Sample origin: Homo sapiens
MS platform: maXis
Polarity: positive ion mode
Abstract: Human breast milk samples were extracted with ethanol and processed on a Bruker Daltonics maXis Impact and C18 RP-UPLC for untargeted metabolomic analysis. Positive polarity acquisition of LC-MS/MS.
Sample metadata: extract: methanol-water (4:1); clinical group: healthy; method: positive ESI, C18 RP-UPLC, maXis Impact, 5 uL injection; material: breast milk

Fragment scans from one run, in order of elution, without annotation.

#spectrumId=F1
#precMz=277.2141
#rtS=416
m/e | Relative intensity (%)
121.0330 | 10
136.9416 | 7
148.9889 | 5
149.0227 | 82
165.0052 | 5
167.0370 | 5
192.9807 | 6
239.0373 | 5
239.1380 | 5
240.1420 | 7
257.1417 | 19
258.1487 | 15
259.1755 | 5
275.1519 | 100

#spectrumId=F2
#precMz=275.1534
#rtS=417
m/e | Relative intensity (%)
128.9852 | 3
146.9975 | 7
165.0053 | 4
165.0425 | 3
167.0585 | 3
169.0551 | 3
193.1015 | 4
195.9083 | 2
197.1734 | 3
198.0595 | 3
205.0353 | 3
225.1176 | 3
235.1680 | 2
239.1299 | 24
240.1343 | 9
257.1395 | 19
258.1530 | 4
275.1533 | 100

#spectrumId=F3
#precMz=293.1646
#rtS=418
m/e | Relative intensity (%)
81.0741 | 3
84.9962 | 2
110.9767 | 2
163.0236 | 4
194.9509 | 3
216.9827 | 2
239.1333 | 13
257.1410 | 34
258.1449 | 4
275.1520 | 100
275.3362 | 3
276.1541 | 13
277.1553 | 2
280.9794 | 2
293.1617 | 38

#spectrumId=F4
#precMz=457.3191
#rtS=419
m/e | Relative intensity (%)
133.9725 | 4
139.0166 | 4
211.1453 | 4
233.0721 | 4
239.1304 | 12
257.1451 | 15
275.1526 | 100
276.1557 | 13
277.1539 | 9
277.1969 | 6
278.1962 | 7
283.0133 | 4
293.1629 | 49
294.1663 | 6
295.1737 | 4
311.1765 | 10
317.1142 | 4
439.3044 | 6

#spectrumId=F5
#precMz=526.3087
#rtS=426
m/e | Relative intensity (%)
109.1023 | 7
124.9354 | 10
142.9457 | 7
154.9835 | 8
155.0091 | 12
167.9864 | 8
173.0203 | 12
184.0733 | 37
185.9922 | 9
242.9596 | 7
341.3029 | 100
342.3085 | 18
343.0455 | 7
354.2978 | 20
355.2989 | 7
436.3284 | 7
465.2331 | 63
466.2386 | 7

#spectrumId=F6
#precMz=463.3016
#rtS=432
m/e | Relative intensity (%)
127.0362 | 7
135.1166 | 14
165.0368 | 6
175.1068 | 7
193.0156 | 8
210.9749 | 6
217.1505 | 8
236.2461 | 5
243.1134 | 6
278.8388 | 7
303.1847 | 6
313.2059 | 5
330.7985 | 9
338.9814 | 6
343.1592 | 7
425.8129 | 6
433.0367 | 7
463.3033 | 100

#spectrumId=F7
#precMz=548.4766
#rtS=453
m/e | Relative intensity (%)
223.1801 | 4
241.1922 | 42
242.1921 | 5
251.9722 | 4
252.9217 | 4
264.9278 | 4
279.9865 | 4
308.2994 | 17
310.3022 | 4
327.1845 | 4
351.8905 | 4
365.0891 | 4
368.2322 | 4
385.2645 | 4
414.8874 | 4
528.4787 | 6
546.4740 | 5
548.4783 | 100

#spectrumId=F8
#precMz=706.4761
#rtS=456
m/e | Relative intensity (%)
133.0878 | 7
184.0739 | 100
185.0802 | 5
207.0017 | 5
212.0673 | 6
216.8910 | 5
247.2087 | 13
274.8185 | 5
280.8874 | 5
291.2289 | 14
318.0672 | 7
365.1039 | 7
396.2944 | 5
398.2874 | 5
409.2324 | 6
471.1280 | 5
607.1526 | 5
691.0669 | 5

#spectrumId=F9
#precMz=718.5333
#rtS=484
m/e | Relative intensity (%)
95.1130 | 5
121.1029 | 4
125.0376 | 4
149.1439 | 4
184.0740 | 100
239.2342 | 5
240.2483 | 4
308.2961 | 5
313.2667 | 6
411.3694 | 4
412.8027 | 5
435.8064 | 5
437.1873 | 4
506.3658 | 7
574.4797 | 5
577.5207 | 51
578.5264 | 26
579.5363 | 6

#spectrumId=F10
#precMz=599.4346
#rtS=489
m/e | Relative intensity (%)
239.0281 | 2
303.2296 | 2
319.1945 | 25
320.1986 | 9
321.2140 | 3
325.2243 | 3
328.0779 | 2
337.2050 | 100
338.2059 | 14
339.1956 | 4
355.2156 | 18
356.2170 | 3
360.2076 | 2
415.2774 | 2
495.0455 | 2
504.3383 | 2

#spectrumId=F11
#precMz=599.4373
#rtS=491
m/e | Relative intensity (%)
163.1214 | 2
199.1010 | 3
286.1169 | 2
300.0581 | 3
319.1969 | 17
320.1954 | 2
337.2054 | 100
338.2066 | 11
339.2188 | 2
339.2371 | 3
355.2135 | 18
356.2264 | 4
357.2292 | 4
439.0144 | 3
458.3565 | 3
464.9656 | 3
482.8204 | 2
504.3420 | 2

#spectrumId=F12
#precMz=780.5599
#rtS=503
m/e | Relative intensity (%)
118.9937 | 5
146.9820 | 12
148.9870 | 4
177.1649 | 4
184.0743 | 100
375.4105 | 6
389.3025 | 4
390.2815 | 6
393.1523 | 4
394.4840 | 5
462.0535 | 4
575.5030 | 6
576.5189 | 5
578.5165 | 6
597.4981 | 18
598.4789 | 10
721.4750 | 11
722.4763 | 5

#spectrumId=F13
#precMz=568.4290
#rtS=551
m/e | Relative intensity (%)
105.0728 | 12
131.0875 | 9
141.0690 | 12
143.0864 | 11
145.1052 | 12
157.1031 | 13
171.1135 | 12
185.1276 | 10
223.1498 | 11
229.1581 | 10
282.2789 | 100
283.2846 | 30
299.3006 | 11
303.2053 | 11
305.2318 | 11
309.3259 | 21
310.3099 | 89
311.3128 | 49

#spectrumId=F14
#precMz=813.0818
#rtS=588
m/e | Relative intensity (%)
117.0927 | 10
175.1341 | 19
176.1373 | 9
184.0739 | 100
208.0001 | 9
233.1734 | 13
389.2518 | 16
390.2626 | 9
447.3025 | 15
484.3598 | 8
505.3362 | 15
563.3742 | 25
564.3754 | 11
621.4257 | 8
622.4229 | 9
679.4616 | 21
737.4974 | 14
795.5552 | 13

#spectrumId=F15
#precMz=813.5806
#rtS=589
m/e | Relative intensity (%)
117.0915 | 12
157.1276 | 11
175.1299 | 17
184.0734 | 100
233.1735 | 11
291.2229 | 8
331.2097 | 8
389.2498 | 12
447.2932 | 21
505.3402 | 12
545.3663 | 7
563.3731 | 15
564.3823 | 12
621.4003 | 7
622.4244 | 9
679.4579 | 16
737.4979 | 9
738.5045 | 9

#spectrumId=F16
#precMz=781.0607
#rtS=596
m/e | Relative intensity (%)
115.0776 | 15
117.0900 | 16
125.0143 | 6
157.1232 | 26
175.1320 | 17
184.0727 | 100
215.1635 | 14
233.1728 | 14
359.2045 | 12
417.2442 | 13
470.3243 | 6
475.2878 | 9
511.3453 | 5
533.3368 | 26
591.3772 | 14
649.4279 | 12
707.4501 | 5
765.4877 | 7

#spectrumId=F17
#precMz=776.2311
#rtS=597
m/e | Relative intensity (%)
167.0544 | 12
223.0648 | 33
281.0542 | 17
285.0109 | 18
297.0797 | 12
299.0636 | 34
300.0627 | 10
301.0557 | 9
341.0198 | 23
355.0719 | 100
356.0735 | 37
357.0716 | 19
359.0296 | 36
360.0309 | 20
371.1051 | 27
373.0811 | 11
429.0881 | 27
445.1273 | 10

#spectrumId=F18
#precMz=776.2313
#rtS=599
m/e | Relative intensity (%)
223.0633 | 40
224.0654 | 14
225.0450 | 15
281.0540 | 12
285.0133 | 30
299.0621 | 50
300.0626 | 17
341.0174 | 17
355.0721 | 100
356.0702 | 33
357.0695 | 12
359.0284 | 27
360.0297 | 14
371.1004 | 22
372.1069 | 15
373.0898 | 17
429.0890 | 23
430.0944 | 12

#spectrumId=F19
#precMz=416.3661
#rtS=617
m/e | Relative intensity (%)
107.0874 | 5
135.0783 | 5
150.0703 | 15
151.0761 | 100
152.0829 | 9
163.0800 | 4
163.1156 | 6
177.0896 | 5
191.1074 | 16
192.1086 | 12
217.0162 | 5
268.1510 | 6
278.0392 | 6
311.1490 | 5
339.1324 | 5
351.1909 | 4
416.3634 | 14
